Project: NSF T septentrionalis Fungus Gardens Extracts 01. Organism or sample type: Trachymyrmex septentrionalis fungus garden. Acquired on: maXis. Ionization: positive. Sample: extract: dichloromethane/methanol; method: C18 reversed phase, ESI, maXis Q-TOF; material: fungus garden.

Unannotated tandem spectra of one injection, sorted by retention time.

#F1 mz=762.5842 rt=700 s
intense: 650.463 / 706.625 / 762.589
moderate: 280.158 / 313.276 / 355.072 / 420.269 / 451.362 / 494.341 / 520.318 / 606.483 / 691.572 / 707.635 / 707.675 / 760.627
faint: 199.109 / 227.063 / 256.172 / 345.058 / 504.402 / 550.393 / 758.611

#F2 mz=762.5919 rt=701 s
intense: 650.465 / 762.591
moderate: 448.336 / 494.333 / 520.331 / 606.477 / 652.471 / 706.641 / 760.619
faint: 221.120 / 263.198 / 341.023 / 445.232 / 493.325 / 604.447 / 608.497 / 651.440 / 651.470 / 705.592 / 730.554 / 759.575 / 759.604

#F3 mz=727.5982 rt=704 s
intense: 319.218 / 727.595
moderate: 177.168 / 238.126 / 278.180 / 309.180 / 371.248 / 481.314 / 545.415 / 575.258 / 594.618 / 665.567 / 686.434 / 724.477 / 725.610
faint: 178.090 / 195.175 / 319.246 / 321.236 / 345.162 / 539.386 / 712.580

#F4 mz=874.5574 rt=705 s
intense: 594.279 / 870.566 / 871.589 / 874.547
moderate: 454.274 / 461.405 / 503.334 / 521.247 / 537.237 / 573.488 / 581.226 / 591.266 / 593.276 / 595.259 / 596.255 / 598.263 / 754.841 / 842.523 / 844.106 / 870.332 / 872.533
faint: 597.286

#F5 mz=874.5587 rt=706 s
intense: 871.570 / 874.556
moderate: 224.894 / 480.264 / 518.220 / 535.011 / 559.392 / 593.294 / 831.673 / 843.551 / 870.544 / 872.598
faint: 144.954 / 535.392 / 553.298 / 592.254 / 596.256 / 601.556 / 712.489 / 818.648 / 832.594 / 853.643

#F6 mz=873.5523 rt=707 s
intense: 873.548
faint: 228.204 / 255.230 / 443.177 / 487.266 / 523.223 / 564.303 / 592.284 / 594.279 / 621.431 / 625.486 / 633.284 / 757.593 / 813.606 / 814.561 / 830.597 / 831.569 / 836.590 / 839.492 / 869.552 / 870.534 / 871.573

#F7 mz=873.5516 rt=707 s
intense: 873.546
faint: 409.174 / 447.348 / 525.232 / 534.255 / 552.272 / 555.259 / 561.359 / 584.481 / 592.271 / 593.271 / 593.494 / 594.285 / 596.269 / 599.268 / 813.553 / 869.536 / 869.641 / 870.562 / 870.674 / 871.566 / 871.633

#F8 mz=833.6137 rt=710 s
intense: 831.598 / 833.611
moderate: 285.097 / 292.071 / 293.128 / 359.031 / 393.251 / 405.372 / 431.317 / 581.352 / 609.365 / 620.466 / 665.185 / 690.490 / 701.003 / 721.512 / 722.514 / 731.518 / 754.516 / 831.648
faint: 357.070 / 569.376

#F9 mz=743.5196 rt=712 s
intense: 259.129 / 261.154 / 298.197 / 317.200 / 324.196 / 389.258 / 409.343 / 417.275 / 448.919 / 461.298 / 489.235 / 507.328 / 516.029 / 603.403 / 676.631 / 678.577 / 685.458 / 739.008 / 740.689 / 741.447 / 741.506 / 741.534

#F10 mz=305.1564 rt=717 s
intense: 305.156
moderate: 177.138 / 264.174 / 289.210
faint: 151.182 / 219.160 / 231.865

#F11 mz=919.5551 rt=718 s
intense: 503.241 / 917.546 / 919.564
moderate: 333.128 / 435.242 / 504.243 / 607.255 / 875.569 / 901.540 / 902.580
faint: 355.075 / 378.156 / 465.257 / 510.357 / 563.242 / 606.240 / 607.388 / 622.263 / 642.262 / 832.554 / 859.550 / 887.522

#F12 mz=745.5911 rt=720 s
intense: 745.588
moderate: 743.543
faint: 195.095 / 209.090 / 246.230 / 335.218 / 355.074 / 409.322 / 461.193 / 489.357 / 490.352 / 491.311 / 551.500 / 573.510 / 587.524 / 629.578 / 637.441 / 667.195 / 689.691 / 698.979 / 727.401 / 743.357

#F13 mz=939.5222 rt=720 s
intense: 535.229 / 813.542 / 814.524 / 939.525
moderate: 513.238 / 536.210 / 553.219 / 557.209 / 558.192 / 559.222 / 585.247 / 618.233 / 659.258 / 661.223 / 662.222 / 807.629 / 809.619 / 815.553 / 816.555 / 835.504 / 836.503 / 936.730

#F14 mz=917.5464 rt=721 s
intense: 607.250 / 639.245 / 640.255 / 917.544
moderate: 503.239 / 504.246 / 517.216 / 518.229 / 547.233 / 551.257 / 552.236 / 575.240 / 579.224 / 606.244 / 608.257 / 621.222 / 641.251 / 677.305 / 815.541 / 899.520 / 900.527 / 902.543

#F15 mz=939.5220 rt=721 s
intense: 535.223 / 536.246 / 557.215 / 661.228 / 813.533 / 814.531 / 815.538 / 835.499
moderate: 491.237 / 513.230 / 537.231 / 553.214 / 558.236 / 585.229 / 644.188 / 808.613 / 810.623 / 813.675 / 836.524 / 936.730 / 937.736 / 939.515

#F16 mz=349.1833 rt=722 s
intense: 349.184
moderate: 275.150
faint: 253.108 / 347.214

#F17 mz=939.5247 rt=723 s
intense: 535.236 / 557.214 / 661.234 / 813.528 / 814.535 / 815.546 / 835.510 / 939.530
moderate: 491.244 / 517.223 / 529.221 / 536.238 / 573.217 / 574.211 / 585.219 / 617.238 / 618.243 / 807.634 / 808.601 / 836.523 / 837.518 / 937.739

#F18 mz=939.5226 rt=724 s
intense: 535.234 / 536.237 / 573.215 / 661.229 / 813.534 / 814.537 / 815.527 / 835.514 / 937.750 / 939.519
moderate: 491.246 / 519.225 / 529.216 / 530.222 / 557.209 / 574.204 / 617.241 / 662.225 / 808.643 / 836.519 / 837.516 / 935.720

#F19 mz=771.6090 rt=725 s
intense: 771.608
faint: 195.001 / 196.017 / 217.198 / 225.107 / 307.191 / 311.269 / 373.302 / 489.355 / 490.382 / 493.388 / 515.369 / 577.520 / 597.476 / 599.504 / 600.435 / 648.284 / 695.440 / 710.618 / 711.614 / 717.571 / 769.595

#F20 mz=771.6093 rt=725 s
intense: 771.609
faint: 187.144 / 195.004 / 195.100 / 207.101 / 221.118 / 323.370 / 341.023 / 353.011 / 355.095 / 399.329 / 419.351 / 489.350 / 491.370 / 515.372 / 578.525 / 579.514 / 588.506 / 599.504 / 629.537 / 705.040 / 769.643

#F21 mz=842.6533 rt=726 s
intense: 842.644
moderate: 583.258 / 839.489 / 840.495 / 840.622
faint: 184.978 / 237.100 / 239.082 / 275.119 / 289.999 / 443.251 / 506.315 / 507.405 / 577.510 / 585.405 / 617.509 / 618.424 / 685.521 / 731.538 / 776.502 / 829.621 / 839.675

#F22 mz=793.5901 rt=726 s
intense: 793.591
moderate: 195.006 / 198.974 / 216.985 / 277.146 / 289.148 / 305.177 / 445.267 / 486.682 / 493.381 / 513.356 / 515.377 / 533.369 / 563.516 / 589.508 / 610.461 / 643.068 / 753.450 / 776.434 / 790.461 / 791.493 / 791.622

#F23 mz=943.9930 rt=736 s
intense: 943.992
moderate: 234.925 / 312.928 / 385.104 / 448.266 / 458.145 / 496.370 / 646.638 / 648.761 / 664.601 / 682.063 / 696.075 / 733.368 / 741.933 / 809.943 / 829.767 / 843.617 / 886.344 / 940.512
faint: 300.172 / 301.074 / 924.884

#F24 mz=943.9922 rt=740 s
intense: 943.996
moderate: 906.128
faint: 227.164 / 232.932 / 247.864 / 249.895 / 266.898 / 266.925 / 284.939 / 288.942 / 302.824 / 324.904 / 447.136 / 492.140 / 671.627 / 681.189 / 734.847 / 769.087 / 788.169 / 800.545 / 801.256 / 933.204

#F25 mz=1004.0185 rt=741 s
intense: 943.993
moderate: 214.919 / 219.917 / 238.991 / 260.891 / 267.926 / 278.898 / 304.944 / 355.935 / 390.970 / 440.847 / 450.743 / 698.769 / 720.658 / 728.742 / 798.594 / 884.592 / 906.497 / 912.459 / 944.988 / 982.613 / 997.970

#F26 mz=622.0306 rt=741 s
intense: 622.028
moderate: 220.048 / 345.862 / 393.972 / 395.964 / 458.185 / 469.216 / 494.356 / 539.999 / 540.195 / 557.736 / 574.519
faint: 268.942 / 304.902 / 429.117 / 434.026 / 451.227 / 462.113 / 479.973 / 483.357 / 505.955 / 506.709

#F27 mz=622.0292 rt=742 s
intense: 622.032
moderate: 187.075 / 201.894 / 212.914 / 303.812 / 319.748 / 343.926 / 352.996 / 365.796 / 434.340 / 459.924 / 462.365 / 507.153 / 539.981 / 540.019 / 540.989 / 558.010 / 568.682 / 579.712 / 583.302
faint: 520.191 / 563.743

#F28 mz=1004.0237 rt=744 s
intense: 813.905 / 943.991
moderate: 232.926 / 333.143 / 356.896 / 471.899 / 552.105 / 736.266 / 761.543 / 806.658 / 858.584 / 873.539 / 874.578 / 878.380 / 878.501 / 894.482 / 922.029 / 922.153 / 944.986 / 1001.947
faint: 462.738 / 942.164

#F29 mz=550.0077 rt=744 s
intense: 175.994 / 246.917 / 247.981 / 365.799 / 368.793 / 371.716 / 373.298 / 404.206 / 406.253 / 408.799 / 412.245 / 418.295 / 421.495 / 432.947 / 440.279 / 450.475 / 471.917 / 490.074 / 497.483 / 506.665 / 531.130 / 545.957

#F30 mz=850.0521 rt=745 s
intense: 808.000
moderate: 202.891 / 387.901 / 530.829 / 624.763 / 633.221 / 642.942 / 643.694 / 668.624 / 686.050 / 692.561 / 701.569 / 727.505 / 729.420 / 755.835 / 762.653 / 809.009
faint: 214.916 / 477.036 / 545.591 / 620.685 / 705.579

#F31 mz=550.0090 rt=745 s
intense: 306.898 / 322.209 / 332.957 / 336.144 / 343.027 / 364.122 / 376.233 / 378.783 / 381.765 / 392.355 / 410.403 / 417.107 / 422.228 / 441.485 / 450.881 / 451.824 / 473.978 / 478.150 / 479.138 / 481.707 / 514.365 / 546.485

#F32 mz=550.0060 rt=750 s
intense: 230.985 / 247.960 / 266.903 / 267.890 / 324.325 / 359.959 / 360.278 / 365.793 / 365.969 / 367.199 / 368.456 / 383.947 / 384.271 / 401.318 / 405.021 / 407.046 / 410.720 / 435.487 / 441.999 / 456.788 / 545.158 / 546.017

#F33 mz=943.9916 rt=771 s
intense: 943.997
moderate: 710.497 / 715.798 / 731.194
faint: 468.720 / 490.831 / 502.973 / 566.948 / 567.888 / 576.914 / 659.000 / 679.906 / 684.783 / 686.794 / 754.948 / 760.663 / 761.688 / 770.590 / 833.776 / 848.749 / 921.138

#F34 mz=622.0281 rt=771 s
intense: 622.028
moderate: 422.951 / 460.857 / 500.767
faint: 246.826 / 316.963 / 353.948 / 365.922 / 377.974 / 384.228 / 389.922 / 458.984 / 466.762 / 470.566 / 501.122 / 538.942 / 539.998 / 540.030 / 541.008 / 558.012 / 596.942 / 598.722

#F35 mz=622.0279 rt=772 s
intense: 622.030
moderate: 417.885 / 499.759 / 538.320 / 540.013
faint: 202.891 / 254.964 / 276.074 / 290.933 / 345.906 / 354.906 / 357.884 / 372.954 / 373.436 / 389.444 / 393.968 / 477.976 / 478.977 / 491.907 / 524.916 / 532.789 / 595.687

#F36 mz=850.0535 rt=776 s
intense: 808.006
moderate: 569.324 / 572.880 / 724.579
faint: 380.906 / 418.866 / 440.771 / 452.844 / 471.978 / 533.607 / 573.026 / 592.774 / 594.734 / 604.790 / 644.831 / 661.914 / 675.980 / 685.264 / 752.099 / 808.133 / 809.019 / 809.999

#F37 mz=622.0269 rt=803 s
intense: 622.028
moderate: 419.382
faint: 187.010 / 212.921 / 285.948 / 322.203 / 350.904 / 351.959 / 355.370 / 376.844 / 385.855 / 413.966 / 416.966 / 422.429 / 443.386 / 456.008 / 475.992 / 476.780 / 477.996 / 488.957 / 542.005 / 559.038

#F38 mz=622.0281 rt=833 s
intense: 622.028
moderate: 306.921 / 378.156 / 445.378 / 455.981 / 477.990 / 478.987 / 529.842 / 540.007
faint: 210.927 / 412.862 / 428.992 / 510.115 / 559.007 / 619.630

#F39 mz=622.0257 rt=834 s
intense: 622.035
moderate: 315.935 / 353.955 / 361.877 / 411.737 / 415.916 / 434.837 / 439.048 / 465.083 / 467.948 / 485.945 / 493.887 / 540.990 / 566.765 / 587.209
faint: 330.932 / 422.839 / 492.302 / 496.001 / 508.958 / 539.989

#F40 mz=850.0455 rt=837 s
intense: 807.995
moderate: 402.128 / 521.914 / 543.743 / 582.885 / 712.945 / 809.010
faint: 268.205 / 396.851 / 520.832 / 526.782 / 556.644 / 565.893 / 589.758 / 610.727 / 646.685 / 675.979 / 676.753 / 694.728 / 695.698 / 718.052 / 797.936

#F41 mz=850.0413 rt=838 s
intense: 807.993
moderate: 207.070 / 294.015 / 623.839 / 624.878 / 665.857 / 690.943 / 808.073 / 808.995
faint: 399.886 / 404.026 / 508.925 / 539.652 / 552.836 / 591.864 / 599.048 / 642.797 / 676.999 / 689.770 / 703.895 / 754.503 / 808.172
